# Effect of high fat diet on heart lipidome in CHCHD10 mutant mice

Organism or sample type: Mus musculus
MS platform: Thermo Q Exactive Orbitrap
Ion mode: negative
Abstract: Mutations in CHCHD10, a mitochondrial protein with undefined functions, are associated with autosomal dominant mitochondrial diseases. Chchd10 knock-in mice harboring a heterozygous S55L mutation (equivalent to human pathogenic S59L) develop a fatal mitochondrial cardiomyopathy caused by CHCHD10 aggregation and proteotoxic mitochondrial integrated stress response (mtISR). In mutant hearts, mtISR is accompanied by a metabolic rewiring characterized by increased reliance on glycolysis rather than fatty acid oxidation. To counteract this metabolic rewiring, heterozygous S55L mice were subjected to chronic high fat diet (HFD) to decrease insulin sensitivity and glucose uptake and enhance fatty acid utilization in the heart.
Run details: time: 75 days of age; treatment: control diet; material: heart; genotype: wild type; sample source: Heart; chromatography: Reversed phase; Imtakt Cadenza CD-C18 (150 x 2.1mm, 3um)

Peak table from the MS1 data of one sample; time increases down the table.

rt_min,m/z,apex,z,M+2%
15.80,880.5885,7.0e4,-,-
15.80,766.5018,6.8e4,-,-
15.80,928.5454,6.8e4,1,-
15.80,1080.5377,6.7e4,-,-
15.82,893.5664,5.0e5,1,-
15.82,866.5474,2.4e5,-,-
15.82,778.5695,1.7e5,1,-
15.82,856.5071,1.3e5,-,-
15.82,1006.5332,1.1e5,-,-
15.82,960.5358,1.0e5,-,-
15.82,810.5663,7.7e4,-,-
15.82,1595.0875,6.1e4,-,-
15.82,924.5017,5.3e4,1,-
15.82,1074.5212,4.4e4,-,-
15.84,986.5347,4.8e5,1,29
15.84,935.5348,4.1e5,1,14
15.84,924.5603,2.9e5,1,-
15.84,908.5194,2.3e5,1,34
15.84,810.5273,2.1e5,-,-
15.84,1559.1038,1.9e5,1,62
15.84,1003.5234,1.3e5,-,-
15.84,1048.5053,1.2e5,-,-
15.84,1568.0660,1.2e5,1,46
15.84,1054.5232,8.8e4,-,-
15.84,789.5789,6.2e4,-,-
15.84,689.0057,4.7e4,-,-
15.84,782.5344,4.4e4,-,-
15.86,820.5509,2.2e5,-,-
15.86,737.4974,2.0e5,-,-
15.86,964.5419,1.1e5,-,-
15.86,1581.0812,1.0e5,-,-
15.86,797.5336,9.8e4,-,-
15.86,792.5150,9.3e4,-,-
15.86,1000.4893,9.1e4,-,-
15.86,473.2819,8.3e4,-,-
15.88,902.5312,3.0e5,-,-
15.88,249.9779,1.6e5,-,-
15.88,991.6394,1.2e5,-,-
15.90,980.5172,4.4e5,1,-
15.92,1205.7521,4.7e5,1,-
15.92,934.5229,4.5e5,-,-
15.92,903.5344,3.3e5,-,-
15.92,760.4933,2.2e5,-,-
15.92,998.4901,2.1e5,-,-
15.92,212.7681,1.5e5,-,-
15.92,806.5355,8.5e4,-,-
15.93,850.7169,2.7e5,-,-
15.95,950.5781,1.9e5,-,-
15.95,213.1445,6.8e4,-,-
15.97,850.9122,2.5e5,-,-
15.97,212.3923,8.0e4,-,-
15.99,212.8935,4.1e5,-,-
15.99,212.5198,2.2e5,-,-
15.99,796.5140,1.1e5,-,-
16.01,747.4973,4.0e5,1,-
16.01,847.5347,2.2e5,-,-
16.03,815.5652,2.0e5,-,-
16.03,834.5666,1.9e5,-,-
16.07,1055.5397,1.6e5,-,-
16.09,1366.9758,1.7e5,-,-
16.11,814.5610,2.4e5,-,-
16.11,733.5031,1.6e5,-,-
16.11,982.5234,7.1e4,-,-
16.13,774.5369,2.0e5,-,-
16.15,928.5451,1.2e5,-,-
16.15,690.0049,9.3e4,-,-
16.15,219.1466,4.9e4,-,-
16.16,866.5466,5.5e5,-,-
16.16,713.4961,1.5e5,-,-
16.16,1006.5328,1.0e5,-,-
16.16,215.8577,5.0e4,-,-
16.18,977.5384,5.2e5,1,17
16.18,986.5358,4.0e5,1,-
16.18,695.4635,3.5e5,1,-
16.18,908.5199,1.3e5,-,-
16.18,808.5416,1.1e5,-,-
16.18,806.4960,1.1e5,-,-
16.18,236.1048,1.0e5,-,-
16.18,965.5414,7.3e4,-,-
16.20,960.5359,1.3e5,-,-
16.22,1205.7513,3.7e5,1,18
16.22,1576.0744,2.2e5,1,57
16.22,694.4819,2.1e5,-,-
16.22,961.5477,1.6e5,-,-
16.22,1003.5231,8.8e4,-,-
16.22,221.1541,8.3e4,-,-
16.22,953.5364,6.6e4,-,-
16.22,944.5085,6.3e4,-,-
16.22,994.5253,6.0e4,-,-
16.24,838.5008,4.7e5,1,-
16.24,1565.9613,2.8e5,-,-
16.24,712.4929,1.9e5,-,-
16.24,936.5365,1.8e5,-,-
16.24,1012.5517,1.5e5,-,-
16.24,645.4498,1.1e5,-,-
16.24,1048.5058,9.5e4,-,-
16.24,931.9958,8.5e4,-,-
16.24,1039.5060,8.0e4,-,-
16.24,1037.4964,6.8e4,-,-
16.24,312.1716,6.5e4,-,-
